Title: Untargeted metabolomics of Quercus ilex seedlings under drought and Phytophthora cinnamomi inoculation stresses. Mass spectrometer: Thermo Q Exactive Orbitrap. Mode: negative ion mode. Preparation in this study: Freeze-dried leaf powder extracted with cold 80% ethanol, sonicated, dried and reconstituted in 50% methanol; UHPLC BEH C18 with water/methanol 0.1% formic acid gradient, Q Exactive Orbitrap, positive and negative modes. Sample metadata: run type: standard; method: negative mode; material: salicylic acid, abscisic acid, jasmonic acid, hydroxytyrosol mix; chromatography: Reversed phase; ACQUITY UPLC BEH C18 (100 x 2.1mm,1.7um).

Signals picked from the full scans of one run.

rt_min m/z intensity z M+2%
0.52 205.9426 1.3e5 - -
0.53 101.9337 9.0e5 - -
0.53 110.9758 9.0e5 - -
0.53 233.9306 7.2e5 - -
0.53 133.0141 6.9e5 - -
0.53 113.5576 6.5e5 - -
0.53 75.0087 6.0e5 - -
0.53 96.9733 4.2e5 - -
0.53 387.1143 3.8e5 - -
0.53 352.8533 3.6e5 - -
0.53 132.9234 3.3e5 - -
0.53 145.9236 3.2e5 - -
0.53 141.0192 2.9e5 - -
0.53 246.9393 2.6e5 - -
0.53 98.9390 2.5e5 - -
0.53 287.9058 2.2e5 - -
0.53 289.0330 1.7e5 - -
0.53 128.0353 1.4e5 - -
0.53 356.8310 1.4e5 - -
0.53 132.9001 1.3e5 - -
0.53 291.8661 1.2e5 - -
0.53 139.0400 1.0e5 - -
0.53 250.9418 1.0e5 - -
0.53 187.0976 9.3e4 - -
0.54 183.0297 4.2e5 - -
0.54 117.0193 3.5e5 - -
0.54 101.9409 1.8e5 - -
0.54 227.8944 1.6e5 - -
0.54 115.0034 1.4e5 - -
0.54 138.0276 1.3e5 - -
0.54 103.0037 1.3e5 - -
0.54 112.4061 1.1e5 - -
0.56 252.9933 1.9e5 - -
0.56 224.9984 1.5e5 - -
0.56 116.9324 1.4e5 - -
0.56 164.9271 1.3e5 - -
0.56 233.1546 8.0e4 - -
0.57 114.9339 1.1e6 - -
0.57 130.9441 6.3e5 - -
0.57 156.9251 3.5e5 - -
